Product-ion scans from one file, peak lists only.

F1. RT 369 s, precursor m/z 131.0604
131.060   100
104.049   1
